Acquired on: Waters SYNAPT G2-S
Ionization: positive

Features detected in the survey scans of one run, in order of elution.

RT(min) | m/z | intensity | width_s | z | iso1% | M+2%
0.85 | 322.056 | 3.8e3 | 6 | - | - | -
0.85 | 215.017 | 3.2e3 | 6 | - | - | -
0.85 | 369.220 | 2.9e3 | 4 | - | - | -
0.85 | 272.021 | 2.9e3 | 4 | - | - | -
0.85 | 480.231 | 2.7e3 | 6 | - | - | -
0.85 | 306.082 | 2.7e3 | 6 | - | - | -
0.85 | 399.128 | 2.5e3 | 4 | - | - | -
0.85 | 134.035 | 2.5e3 | 5 | - | - | -
0.85 | 340.149 | 2.5e3 | 6 | - | - | -
0.85 | 317.112 | 2.4e3 | 4 | - | - | -
0.85 | 447.209 | 2.1e3 | 7 | - | - | -
0.85 | 302.115 | 2.1e3 | 6 | - | - | -
0.85 | 629.289 | 1.9e3 | 6 | - | - | -
0.85 | 479.270 | 1.8e3 | 6 | - | - | -
0.85 | 173.129 | 1.7e3 | 11 | - | - | -
0.85 | 236.999 | 1.6e3 | 5 | - | - | -
0.87 | 333.191 | 4.0e3 | 6 | - | - | -
0.88 | 478.266 | 2.7e3 | 4 | - | - | -
0.88 | 223.108 | 1.7e3 | 12 | - | - | -
0.90 | 210.051 | 7.2e3 | 4 | 1 | 10 | -
0.90 | 241.117 | 5.4e3 | 12 | - | - | -
0.90 | 188.069 | 2.8e3 | 5 | - | - | -
0.90 | 245.091 | 1.9e3 | 6 | - | - | -
0.90 | 508.230 | 1.3e3 | 13 | - | - | -
0.90 | 423.064 | 1.1e3 | 4 | - | - | -
0.90 | 393.211 | 1.0e3 | 4 | - | - | -
0.90 | 263.098 | 9.7e2 | 6 | - | - | -
0.90 | 178.993 | 9.4e2 | 5 | - | - | -
0.90 | 263.014 | 9.2e2 | 15 | - | - | -
0.90 | 405.982 | 6.0e2 | 7 | - | - | -
0.92 | 379.160 | 2.0e3 | 12 | - | - | -
0.92 | 191.041 | 1.9e3 | 14 | - | - | -
0.92 | 523.203 | 1.8e3 | 12 | - | - | -
0.92 | 300.848 | 1.4e3 | 9 | - | - | -
0.92 | 391.267 | 1.4e3 | 7 | - | - | -
0.93 | 149.060 | 3.2e3 | 9 | - | - | -
0.93 | 131.050 | 2.9e3 | 11 | - | - | -
0.93 | 180.895 | 2.1e3 | 12 | - | - | -
0.93 | 501.031 | 1.6e3 | 11 | - | - | -
0.93 | 322.828 | 1.2e3 | 9 | - | - | -
0.93 | 507.041 | 1.1e3 | 14 | - | - | -
0.93 | 293.201 | 1.1e3 | 15 | - | - | -
0.93 | 626.991 | 1.1e3 | 19 | - | - | -
0.93 | 178.059 | 8.5e2 | 17 | - | - | -
0.93 | 196.870 | 6.9e2 | 15 | - | - | -
0.93 | 286.030 | 6.6e2 | 5 | - | - | -
0.93 | 382.839 | 6.2e2 | 9 | - | - | -
0.93 | 207.015 | 4.7e2 | 6 | - | - | -
0.93 | 144.066 | 4.7e2 | 19 | - | - | -
0.95 | 244.134 | 1.0e3 | 20 | - | - | -
0.95 | 435.080 | 7.3e2 | 7 | - | - | -
0.95 | 746.936 | 6.5e2 | 20 | - | - | -
0.95 | 384.001 | 4.7e2 | 4 | - | - | -
0.97 | 237.128 | 9.6e2 | 24 | - | - | -
0.97 | 740.923 | 6.6e2 | 13 | - | - | -
0.97 | 301.126 | 4.5e2 | 9 | - | - | -
0.99 | 257.147 | 1.8e3 | 10 | - | - | -
0.99 | 140.069 | 1.4e3 | 15 | - | - | -
0.99 | 420.796 | 1.1e3 | 6 | - | - | -
0.99 | 161.980 | 7.9e2 | 13 | - | - | -
0.99 | 179.991 | 7.8e2 | 11 | - | - | -
0.99 | 540.742 | 6.2e2 | 23 | - | - | -
0.99 | 387.008 | 5.5e2 | 7 | - | - | -
0.99 | 289.987 | 4.7e2 | 10 | - | - | -
1.00 | 301.076 | 9.4e2 | 26 | - | - | -
1.00 | 308.218 | 8.5e2 | 17 | - | - | -
1.00 | 514.147 | 6.4e2 | 9 | - | - | -
1.00 | 111.075 | 5.1e2 | 16 | - | - | -
1.00 | 411.931 | 4.7e2 | 7 | - | - | -
1.00 | 172.040 | 4.5e2 | 10 | - | - | -
1.02 | 158.093 | 8.3e3 | 21 | - | - | -
1.02 | 194.023 | 2.4e3 | 14 | - | - | -
1.02 | 291.980 | 1.1e3 | 13 | - | - | -
1.02 | 156.043 | 9.4e2 | 12 | - | - | -
1.02 | 218.034 | 8.6e2 | 12 | - | - | -
1.02 | 177.125 | 8.5e2 | 14 | - | - | -
1.02 | 419.045 | 7.1e2 | 5 | - | - | -
1.02 | 231.098 | 6.3e2 | 17 | - | - | -
1.02 | 285.978 | 5.9e2 | 6 | - | - | -
1.02 | 389.953 | 5.8e2 | 9 | - | - | -
1.02 | 691.219 | 4.7e2 | 10 | - | - | -
1.02 | 271.002 | 4.7e2 | 6 | - | - | -
1.02 | 313.960 | 4.6e2 | 7 | - | - | -
1.05 | 292.198 | 7.6e3 | 16 | - | - | -
1.05 | 203.053 | 7.5e3 | 21 | - | - | -
1.05 | 104.054 | 4.5e3 | 10 | - | - | -
1.05 | 485.056 | 4.1e3 | 27 | 1 | 18 | -
1.05 | 367.112 | 2.8e3 | 18 | - | - | -
1.05 | 310.176 | 2.0e3 | 11 | - | - | -
1.05 | 263.147 | 1.7e3 | 17 | - | - | -
1.05 | 267.056 | 1.4e3 | 19 | - | - | -
1.05 | 102.055 | 1.4e3 | 10 | - | - | -
1.05 | 151.054 | 8.9e2 | 9 | - | - | -
1.05 | 194.085 | 7.1e2 | 7 | - | - | -
1.05 | 131.090 | 6.7e2 | 15 | - | - | -
1.05 | 487.249 | 5.4e2 | 25 | - | - | -
1.05 | 605.190 | 5.3e2 | 9 | - | - | -
1.05 | 136.932 | 5.3e2 | 10 | - | - | -
1.05 | 451.069 | 5.0e2 | 13 | - | - | -
1.05 | 309.166 | 4.9e2 | 16 | - | - | -
